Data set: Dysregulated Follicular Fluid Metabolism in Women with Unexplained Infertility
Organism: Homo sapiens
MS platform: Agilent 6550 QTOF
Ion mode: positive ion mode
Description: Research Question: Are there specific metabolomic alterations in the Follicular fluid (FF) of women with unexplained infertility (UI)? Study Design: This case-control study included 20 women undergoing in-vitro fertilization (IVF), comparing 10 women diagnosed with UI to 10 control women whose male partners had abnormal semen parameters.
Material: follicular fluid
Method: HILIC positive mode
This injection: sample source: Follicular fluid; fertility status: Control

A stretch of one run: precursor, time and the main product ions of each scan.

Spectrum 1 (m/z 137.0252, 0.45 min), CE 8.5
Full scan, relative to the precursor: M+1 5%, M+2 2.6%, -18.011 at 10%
108.0168 1 | 109.0763 3 | 117.9994 3 | 119.0133 31 |
120.0130 4 | 121.0758 4 | 137.0247 100

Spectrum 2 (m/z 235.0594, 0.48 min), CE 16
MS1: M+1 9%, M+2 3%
102.0954 1 | 147.0952 3 | 148.0319 3 | 159.0433 10 |
160.1305 4 | 165.1086 2 | 189.0641 5 | 207.1071 6 |
217.0474 2 | 235.0585 100

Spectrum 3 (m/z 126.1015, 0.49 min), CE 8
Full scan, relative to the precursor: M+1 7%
125.0706 1 | 125.0892 1 | 126.1015 100

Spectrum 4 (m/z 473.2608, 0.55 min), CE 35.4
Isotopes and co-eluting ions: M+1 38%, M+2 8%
102.0534 78 | 109.0982 88 | 141.1016 85 | 147.0800 90 |
156.0880 70 | 163.1094 77 | 184.0694 72 | 199.0724 92 |
419.9285 100 | 471.2359 75

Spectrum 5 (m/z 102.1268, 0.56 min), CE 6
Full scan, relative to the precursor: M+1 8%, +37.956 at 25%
101.0683 11 | 102.0520 3 | 102.1271 100

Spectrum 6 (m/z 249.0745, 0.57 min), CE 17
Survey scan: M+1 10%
196.9638 21 | 223.9747 100 | 249.0757 9

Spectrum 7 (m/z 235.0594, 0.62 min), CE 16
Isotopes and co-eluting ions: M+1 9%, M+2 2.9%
113.0670 2 | 127.0866 3 | 159.0433 4 | 160.1297 2 |
194.9709 3 | 198.0466 2 | 217.0439 2 | 235.0586 100

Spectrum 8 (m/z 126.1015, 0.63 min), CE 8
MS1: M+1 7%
109.0618 1 | 124.0836 1 | 126.1011 100

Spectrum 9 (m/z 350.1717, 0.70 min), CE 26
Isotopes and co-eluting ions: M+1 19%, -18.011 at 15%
113.0681 6 | 114.0985 5 | 135.0073 6 | 159.0437 7 |
202.0885 8 | 265.1197 44 | 266.1016 5 | 279.1352 41 |
280.1417 6 | 350.1710 100

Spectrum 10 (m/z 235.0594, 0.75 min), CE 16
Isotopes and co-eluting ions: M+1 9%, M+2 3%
116.9990 6 | 137.0731 5 | 138.1107 5 | 206.0910 5 |
216.1275 5 | 217.0471 4 | 235.0582 100

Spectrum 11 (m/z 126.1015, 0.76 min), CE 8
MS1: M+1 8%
101.1055 1 | 126.1015 100

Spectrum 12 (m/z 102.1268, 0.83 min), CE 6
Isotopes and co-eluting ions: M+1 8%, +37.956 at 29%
101.0674 7 | 101.1133 4 | 102.0563 2 | 102.0884 1 |
102.1263 100

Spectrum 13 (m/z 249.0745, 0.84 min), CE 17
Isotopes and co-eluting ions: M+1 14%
196.9640 20 | 223.9743 100 | 249.0737 6

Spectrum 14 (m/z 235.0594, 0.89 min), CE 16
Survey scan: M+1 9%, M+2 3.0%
102.0886 4 | 131.0169 4 | 137.0282 5 | 159.0464 7 |
187.1773 5 | 217.0484 8 | 235.0585 100

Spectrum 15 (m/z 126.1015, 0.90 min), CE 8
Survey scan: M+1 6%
100.0751 1 | 111.0236 1 | 126.1013 100

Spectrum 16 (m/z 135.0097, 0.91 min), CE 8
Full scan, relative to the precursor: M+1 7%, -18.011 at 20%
104.9980 11 | 106.0030 3 | 107.0153 11 | 107.0381 1 |
108.0784 4 | 116.9952 2 | 119.0154 2 | 121.0736 5 |
135.0096 100

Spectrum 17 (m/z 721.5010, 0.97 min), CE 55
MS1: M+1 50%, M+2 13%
105.0685 11 | 227.2002 12 | 251.0439 10 | 255.2297 7 |
283.2598 29 | 327.0755 28 | 383.1369 60 | 439.1993 100 |
495.2629 100 | 551.3235 8

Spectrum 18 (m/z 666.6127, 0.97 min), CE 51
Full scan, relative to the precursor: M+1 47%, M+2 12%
327.0749 51 | 328.0792 43 | 383.1374 70 | 384.1409 72 |
439.1997 59 | 440.2031 100 | 441.2063 16 | 495.2615 21 |
496.2650 60 | 497.2684 14

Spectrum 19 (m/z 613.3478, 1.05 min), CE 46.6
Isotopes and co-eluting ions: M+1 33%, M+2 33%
125.0137 88 | 163.0293 12 | 174.0895 24 | 175.0928 13 |
179.0605 60 | 195.0644 17 | 196.0672 16 | 207.0547 70 |
220.0862 66 | 238.0971 100

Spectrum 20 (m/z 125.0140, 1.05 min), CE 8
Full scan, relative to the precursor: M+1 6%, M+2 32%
100.9961 1 | 125.0138 100

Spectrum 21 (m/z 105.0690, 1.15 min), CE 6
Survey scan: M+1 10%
103.0513 6 | 105.0685 100

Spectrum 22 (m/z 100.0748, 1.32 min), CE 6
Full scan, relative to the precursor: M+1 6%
100.0742 100 | 100.1102 4

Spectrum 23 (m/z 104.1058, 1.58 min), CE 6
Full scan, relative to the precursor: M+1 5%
103.0937 1 | 103.9905 1 | 104.1056 100

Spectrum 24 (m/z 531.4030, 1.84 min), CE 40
102.0900 11 | 104.9992 100 | 106.0030 4 | 119.0831 5

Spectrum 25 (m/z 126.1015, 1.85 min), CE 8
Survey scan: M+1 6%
125.1058 1 | 126.0425 1 | 126.1012 100

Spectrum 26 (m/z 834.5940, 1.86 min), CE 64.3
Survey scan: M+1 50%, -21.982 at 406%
104.1067 5 | 105.0683 5 | 117.0673 6 | 124.9984 19 |
146.9801 31 | 184.0712 100 | 215.1938 5

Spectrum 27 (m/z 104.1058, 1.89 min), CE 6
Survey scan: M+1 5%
104.1059 100

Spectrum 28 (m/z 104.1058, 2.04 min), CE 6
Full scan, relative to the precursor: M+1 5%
104.1054 100

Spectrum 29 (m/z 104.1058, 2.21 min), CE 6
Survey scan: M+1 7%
104.0223 1 | 104.1054 100

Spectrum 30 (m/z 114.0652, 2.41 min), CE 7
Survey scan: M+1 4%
113.1029 2 | 114.0649 100 | 114.0898 12 | 114.2131 1

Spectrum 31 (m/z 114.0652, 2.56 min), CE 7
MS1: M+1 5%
114.0651 100 | 114.1087 2 | 114.2168 1

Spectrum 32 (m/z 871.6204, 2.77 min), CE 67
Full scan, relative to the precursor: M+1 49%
102.0856 13 | 109.0621 6 | 114.0644 18 | 124.1067 5 |
124.9979 16 | 143.1133 9 | 147.1139 5 | 184.0710 100 |
324.2117 5

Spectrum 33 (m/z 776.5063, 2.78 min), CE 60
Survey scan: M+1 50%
114.0647 33 | 124.9982 19 | 184.0714 100 | 185.0743 6

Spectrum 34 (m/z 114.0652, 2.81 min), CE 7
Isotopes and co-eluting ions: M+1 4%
113.1073 3 | 114.0651 100 | 114.1059 1

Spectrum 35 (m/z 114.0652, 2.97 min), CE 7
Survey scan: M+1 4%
113.0215 3 | 113.1050 3 | 114.0648 100 | 114.0866 2

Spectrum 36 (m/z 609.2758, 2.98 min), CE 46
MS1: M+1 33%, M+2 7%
174.0892 81 | 184.0702 39 | 188.1050 10 | 192.0995 12 |
195.0630 100 | 224.1282 8 | 226.1203 8 | 236.1270 15 |
365.1815 9 | 397.2086 14

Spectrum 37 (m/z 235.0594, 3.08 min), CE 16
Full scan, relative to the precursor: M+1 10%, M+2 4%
113.1083 11 | 122.0820 8 | 123.0537 8 | 149.0591 8 |
152.1148 7 | 158.0782 7 | 159.0430 10 | 160.1302 22 |
178.0480 7 | 235.0575 100

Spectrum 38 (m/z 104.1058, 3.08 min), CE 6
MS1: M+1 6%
103.1292 7 | 104.1050 100

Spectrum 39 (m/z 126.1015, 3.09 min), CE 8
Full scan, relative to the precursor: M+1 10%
100.0723 4 | 126.1014 100

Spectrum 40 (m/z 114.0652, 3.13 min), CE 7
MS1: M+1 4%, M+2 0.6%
114.0649 100 | 114.0890 6 | 114.1280 3

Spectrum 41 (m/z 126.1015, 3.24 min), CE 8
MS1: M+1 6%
108.0531 1 | 126.1013 100

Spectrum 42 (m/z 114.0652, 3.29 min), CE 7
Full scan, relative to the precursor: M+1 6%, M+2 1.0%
113.1065 12 | 114.0647 100 | 114.1061 8 | 114.1262 7

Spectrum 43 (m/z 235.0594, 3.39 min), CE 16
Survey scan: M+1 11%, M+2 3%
101.0597 8 | 116.1047 23 | 123.0266 7 | 124.0835 7 |
135.0257 14 | 147.0464 14 | 150.1027 12 | 160.1296 11 |
190.1146 8 | 235.0592 100

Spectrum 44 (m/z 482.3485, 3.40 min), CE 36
104.1058 100 | 105.1116 5 | 124.9980 32 | 146.9789 4 |
155.0808 10 | 166.0609 10 | 184.0715 76

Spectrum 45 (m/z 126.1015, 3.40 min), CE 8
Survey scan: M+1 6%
125.0669 1 | 126.0559 1 | 126.1012 100

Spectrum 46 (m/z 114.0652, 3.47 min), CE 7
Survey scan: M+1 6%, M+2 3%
113.0214 4 | 113.1052 22 | 114.0652 100 | 114.0898 16 |
114.1016 17 | 114.1280 1 | 114.1529 1

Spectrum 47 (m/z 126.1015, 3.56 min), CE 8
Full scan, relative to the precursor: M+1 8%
109.0738 3 | 126.1010 100

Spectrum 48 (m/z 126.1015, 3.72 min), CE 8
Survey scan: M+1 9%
125.0708 1 | 125.0942 1 | 125.1097 2 | 126.0461 1 |
126.0737 1 | 126.1017 100

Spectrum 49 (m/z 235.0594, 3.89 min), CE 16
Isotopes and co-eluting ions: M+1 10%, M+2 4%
103.0201 7 | 114.0531 6 | 133.0983 12 | 138.1033 5 |
151.0975 5 | 160.0493 5 | 160.1269 14 | 163.1019 13 |
217.0519 14 | 235.0575 100

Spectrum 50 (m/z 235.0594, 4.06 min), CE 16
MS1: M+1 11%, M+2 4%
102.0908 21 | 104.0238 13 | 123.1136 15 | 152.1149 16 |
154.1285 18 | 172.1081 12 | 186.1828 9 | 188.1028 13 |
218.0899 12 | 235.0585 100

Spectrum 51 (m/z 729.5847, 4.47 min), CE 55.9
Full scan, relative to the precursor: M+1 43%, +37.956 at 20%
124.9975 11 | 184.0712 100

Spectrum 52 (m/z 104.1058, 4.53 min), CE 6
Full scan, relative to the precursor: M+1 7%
104.1061 100 | 104.1377 1

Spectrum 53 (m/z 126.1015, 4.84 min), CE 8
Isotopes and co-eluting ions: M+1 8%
110.0316 1 | 124.0850 2 | 126.1008 100

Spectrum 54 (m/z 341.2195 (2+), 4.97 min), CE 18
100.0752 20 | 104.1170 18 | 111.0902 10 | 113.1061 32 |
115.0848 14 | 130.1322 51 | 202.0860 10 | 238.1101 36 |
339.3405 11 | 341.2191 100

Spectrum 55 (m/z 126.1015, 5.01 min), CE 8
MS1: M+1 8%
125.0701 3 | 125.0957 1 | 126.0095 2 | 126.0533 3 |
126.1014 100

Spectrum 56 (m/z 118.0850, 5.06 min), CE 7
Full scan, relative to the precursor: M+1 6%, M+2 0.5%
118.0850 100 | 118.1433 1

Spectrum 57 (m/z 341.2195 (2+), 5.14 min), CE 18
100.0750 44 | 104.1159 22 | 113.1062 56 | 115.0839 25 |
130.1323 48 | 154.0947 17 | 202.0870 21 | 238.1097 65 |
339.2078 19 | 341.2201 100

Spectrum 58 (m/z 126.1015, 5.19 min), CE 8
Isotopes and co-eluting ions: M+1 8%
111.0897 2 | 126.1012 100

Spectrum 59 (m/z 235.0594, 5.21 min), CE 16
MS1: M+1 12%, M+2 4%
118.0849 100 | 119.0876 5 | 235.0583 8

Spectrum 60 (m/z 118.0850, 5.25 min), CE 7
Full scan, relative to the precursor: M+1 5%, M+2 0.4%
118.0853 100 | 118.1254 3 | 118.1435 2

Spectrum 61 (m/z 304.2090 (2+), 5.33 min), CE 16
102.0898 100 | 103.0937 11 | 113.1054 8 | 123.1156 21 |
124.1179 7 | 145.0482 14 | 199.1559 6 | 302.1923 24 |
302.3030 14 | 304.2091 50

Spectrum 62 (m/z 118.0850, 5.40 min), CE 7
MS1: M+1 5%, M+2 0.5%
118.0854 100 | 118.1424 2

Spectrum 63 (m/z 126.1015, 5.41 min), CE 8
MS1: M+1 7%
124.0835 1 | 126.1013 100

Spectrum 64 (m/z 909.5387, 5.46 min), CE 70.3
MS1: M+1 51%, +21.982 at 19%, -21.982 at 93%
106.0713 34 | 113.0916 17 | 116.1159 26 | 122.1015 31 |
128.1157 26 | 143.0791 19 | 286.9872 100 | 287.9914 17 |
462.1169 18 | 780.5359 17

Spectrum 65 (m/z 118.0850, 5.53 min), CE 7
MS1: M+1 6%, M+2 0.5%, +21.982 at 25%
118.0849 100 | 118.1680 3

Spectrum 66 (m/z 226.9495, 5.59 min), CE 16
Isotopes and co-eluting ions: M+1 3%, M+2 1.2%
113.1044 34 | 114.1011 38 | 129.0996 44 | 139.1197 35 |
140.1174 60 | 141.1022 47 | 142.0967 100 | 158.9595 29 |
197.1303 28 | 211.1513 32

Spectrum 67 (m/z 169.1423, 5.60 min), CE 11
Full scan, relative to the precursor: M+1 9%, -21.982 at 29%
111.0455 4 | 125.0933 9 | 169.1409 100

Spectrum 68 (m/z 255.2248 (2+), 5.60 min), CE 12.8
113.1062 2 | 127.0848 2 | 177.1002 3 | 182.1281 2 |
183.1353 3 | 186.9105 4 | 221.0170 3 | 255.2243 100 |
257.2444 5 | 309.2384 2

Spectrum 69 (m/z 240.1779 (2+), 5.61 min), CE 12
109.0729 3 | 115.0864 7 | 154.1320 3 | 164.9929 3 |
213.6543 3 | 221.0199 8 | 222.1701 8 | 240.1775 100 |
242.1940 10 | 242.2820 3

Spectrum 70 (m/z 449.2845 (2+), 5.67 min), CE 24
113.1065 6 | 115.0837 4 | 130.1329 10 | 154.1320 5 |
259.6757 5 | 328.2318 5 | 431.2725 11 | 432.2773 7 |
447.2208 6 | 449.2836 100

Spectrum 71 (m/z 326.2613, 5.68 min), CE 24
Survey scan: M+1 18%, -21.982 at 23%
113.1053 4 | 115.0864 7 | 127.0861 4 | 129.0998 3 |
130.1307 4 | 140.1167 3 | 183.1623 3 | 281.1476 3 |
308.2528 4 | 326.2607 100

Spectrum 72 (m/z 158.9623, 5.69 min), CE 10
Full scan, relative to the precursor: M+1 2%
114.1025 17 | 118.0826 85 | 130.1302 62 | 131.0123 29 |
131.1168 100 | 153.1231 62

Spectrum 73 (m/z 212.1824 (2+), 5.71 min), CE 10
111.0893 4 | 125.0945 2 | 126.1012 2 | 128.1155 4 |
135.0058 3 | 176.0736 3 | 193.1419 2 | 194.1452 2 |
212.1823 100 | 214.2004 5

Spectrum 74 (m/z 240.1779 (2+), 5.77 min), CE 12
111.0895 3 | 115.0854 3 | 126.1014 2 | 191.1728 3 |
212.0380 2 | 221.0177 2 | 224.1817 4 | 240.1776 100 |
242.1952 9 | 242.2819 6

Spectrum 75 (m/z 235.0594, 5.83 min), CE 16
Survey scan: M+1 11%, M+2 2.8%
113.1038 22 | 114.1081 23 | 131.0143 8 | 140.1114 15 |
152.0762 12 | 155.0757 13 | 206.1559 7 | 220.1210 6 |
221.1564 10 | 235.0579 100

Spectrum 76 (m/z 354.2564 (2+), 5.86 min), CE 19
113.1062 8 | 130.1326 7 | 142.9456 5 | 202.0865 4 |
316.1554 4 | 336.2445 9 | 352.1820 10 | 352.2354 7 |
352.2751 8 | 354.2555 100

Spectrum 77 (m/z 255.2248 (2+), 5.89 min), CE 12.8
113.1066 2 | 128.1158 2 | 130.1307 3 | 140.1163 3 |
157.1457 3 | 186.9103 6 | 221.0188 4 | 255.2244 100 |
256.7269 3 | 257.2419 2

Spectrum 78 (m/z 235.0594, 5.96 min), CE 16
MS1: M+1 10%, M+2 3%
112.0977 3 | 113.1049 7 | 114.0983 4 | 116.0870 5 |
131.1372 9 | 152.1151 7 | 156.1445 6 | 158.1264 4 |
162.1326 8 | 235.0576 100

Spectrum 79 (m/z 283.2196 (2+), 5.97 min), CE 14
111.0871 3 | 114.1090 2 | 127.0858 2 | 130.1343 2 |
164.9260 5 | 204.0813 2 | 247.1066 4 | 265.1178 2 |
266.1018 4 | 283.2200 100

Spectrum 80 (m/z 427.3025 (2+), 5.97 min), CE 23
113.1065 57 | 115.0855 29 | 130.1330 100 | 156.1479 32 |
173.1743 51 | 238.1095 34 | 281.1500 60 | 324.1907 44 |
425.2918 67 | 427.3027 79

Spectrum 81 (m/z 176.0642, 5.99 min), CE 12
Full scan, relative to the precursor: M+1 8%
104.1146 17 | 107.0470 19 | 113.0066 9 | 115.0844 23 |
116.1041 11 | 132.9818 5 | 142.1010 11 | 149.1093 7 |
163.1005 12 | 176.0646 100

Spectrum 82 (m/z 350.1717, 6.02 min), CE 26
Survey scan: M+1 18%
112.0993 8 | 113.1069 37 | 115.0865 13 | 121.0290 10 |
202.0871 14 | 261.1201 9 | 265.1190 68 | 266.1017 10 |
279.1359 30 | 350.1706 100

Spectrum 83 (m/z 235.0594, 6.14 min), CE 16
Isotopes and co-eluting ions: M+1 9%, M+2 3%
102.0884 6 | 111.0897 4 | 120.0015 9 | 166.1255 5 |
199.0379 11 | 199.1511 9 | 217.0471 15 | 235.0583 100

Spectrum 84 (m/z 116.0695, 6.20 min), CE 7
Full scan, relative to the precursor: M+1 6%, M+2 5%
115.0558 2 | 116.0689 100 | 116.1113 2

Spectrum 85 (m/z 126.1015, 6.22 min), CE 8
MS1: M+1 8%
124.0857 1 | 126.1017 100

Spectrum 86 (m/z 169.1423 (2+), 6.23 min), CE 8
111.0934 2 | 124.0856 2 | 125.0702 3 | 125.0928 15 |
126.0997 5 | 142.0638 3 | 152.0777 3 | 169.1432 100 |
171.1584 7 | 171.1828 2

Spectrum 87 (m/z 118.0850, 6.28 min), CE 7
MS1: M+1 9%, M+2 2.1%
117.0671 2 | 118.0850 100 | 118.1282 1

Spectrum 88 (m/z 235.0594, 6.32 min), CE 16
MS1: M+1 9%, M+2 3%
116.0704 6 | 152.1152 30 | 177.1260 14 | 178.0897 6 |
182.1278 14 | 199.0820 7 | 200.1104 6 | 217.0470 29 |
220.1521 20 | 235.0583 100

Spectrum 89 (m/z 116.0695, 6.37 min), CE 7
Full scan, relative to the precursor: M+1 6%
116.0696 100 | 116.1049 11

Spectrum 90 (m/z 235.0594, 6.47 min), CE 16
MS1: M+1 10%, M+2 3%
129.0355 7 | 146.0808 5 | 150.0643 9 | 151.0044 4 |
153.1000 7 | 163.0604 4 | 164.0760 4 | 166.0492 3 |
228.1292 5 | 235.0594 100

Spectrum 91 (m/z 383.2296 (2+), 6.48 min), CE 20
127.0867 31 | 129.1005 52 | 164.9274 100 | 170.1264 28 |
238.1077 55 | 266.8746 31 | 281.1497 67 | 365.2172 91 |
381.2114 28 | 383.2288 58

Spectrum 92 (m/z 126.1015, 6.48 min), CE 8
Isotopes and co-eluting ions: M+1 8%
110.0542 1 | 110.0716 1 | 112.0977 1 | 126.1013 100

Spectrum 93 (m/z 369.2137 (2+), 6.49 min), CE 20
115.0839 34 | 158.1267 45 | 238.1098 86 | 266.1025 49 |
268.0996 23 | 281.1490 34 | 332.1604 34 | 350.1711 100 |
351.2056 57 | 369.2132 69

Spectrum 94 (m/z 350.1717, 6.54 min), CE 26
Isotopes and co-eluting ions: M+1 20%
135.0100 13 | 141.0996 11 | 202.0893 12 | 212.1385 7 |
214.1562 10 | 265.1192 49 | 266.1141 7 | 279.1339 30 |
316.1665 8 | 350.1711 100

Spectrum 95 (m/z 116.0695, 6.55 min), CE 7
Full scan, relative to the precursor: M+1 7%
115.0510 4 | 115.0827 7 | 115.1308 2 | 116.0702 100 |
116.1038 17

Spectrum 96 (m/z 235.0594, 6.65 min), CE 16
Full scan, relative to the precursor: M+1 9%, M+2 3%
113.1069 5 | 127.0847 6 | 129.0949 5 | 134.0683 4 |
144.0464 5 | 152.1148 4 | 157.0988 5 | 164.0715 6 |
193.0524 3 | 235.0588 100

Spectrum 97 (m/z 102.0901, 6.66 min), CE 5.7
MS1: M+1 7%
101.1170 1 | 102.0898 100 | 102.1246 13

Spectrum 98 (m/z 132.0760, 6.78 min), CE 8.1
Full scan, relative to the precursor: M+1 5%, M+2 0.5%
132.0756 100 | 132.1208 1

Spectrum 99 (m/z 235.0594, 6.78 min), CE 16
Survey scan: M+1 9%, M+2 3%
110.0387 4 | 142.1224 3 | 150.0643 7 | 186.1086 4 |
189.0739 5 | 189.1642 10 | 193.1159 2 | 200.1350 1 |
235.0568 100

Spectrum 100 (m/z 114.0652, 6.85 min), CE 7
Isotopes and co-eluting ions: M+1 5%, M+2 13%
113.0693 3 | 113.1047 11 | 114.0122 2 | 114.0648 100 |
114.0991 20 | 114.1260 5
